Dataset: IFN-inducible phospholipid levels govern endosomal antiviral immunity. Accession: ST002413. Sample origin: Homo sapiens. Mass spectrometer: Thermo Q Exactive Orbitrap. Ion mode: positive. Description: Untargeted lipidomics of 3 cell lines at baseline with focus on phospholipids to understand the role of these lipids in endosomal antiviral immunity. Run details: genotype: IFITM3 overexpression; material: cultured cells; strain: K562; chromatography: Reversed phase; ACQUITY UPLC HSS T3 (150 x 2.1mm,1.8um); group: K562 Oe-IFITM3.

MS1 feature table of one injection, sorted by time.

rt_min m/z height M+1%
11.56 1154.8929 2.2e4 56
11.56 785.6631 2.1e4 -
11.56 297.2424 2.1e4 -
11.56 875.7145 1.9e4 -
11.56 288.2535 1.8e4 -
11.56 939.7981 1.5e4 -
11.56 1225.9320 1.3e4 -
11.56 266.2114 1.3e4 -
11.56 413.3628 1.1e4 -
11.56 360.2440 1.0e4 -
11.56 127.0829 8.5e3 -
11.56 214.2167 8.4e3 -
11.58 863.6906 6.0e4 67
11.58 642.6032 2.9e4 46
11.58 1075.9156 2.8e4 53
11.58 921.7396 2.3e4 -
11.58 171.1765 2.3e4 -
11.58 972.8015 1.4e4 -
11.58 734.7382 1.2e4 -
11.58 209.1537 8.4e3 -
11.59 131.1181 5.8e4 -
11.59 858.7552 4.8e4 67
11.59 1092.9231 3.5e4 92
11.59 962.8290 2.8e4 -
11.59 952.7121 2.1e4 -
11.59 1032.8653 1.6e4 96
11.59 336.3259 1.1e4 -
11.61 174.1126 6.2e4 -
11.61 773.6624 3.7e4 49
11.61 159.1129 3.1e4 -
11.61 169.1640 3.0e4 -
11.61 226.2168 2.8e4 -
11.61 1110.8430 1.4e4 85
11.61 655.6429 1.3e4 -
11.61 141.1492 1.3e4 -
11.61 666.6394 1.2e4 -
11.61 227.2007 1.1e4 -
11.61 155.1070 1.1e4 -
11.61 199.1442 1.0e4 -
11.62 213.1961 3.8e4 -
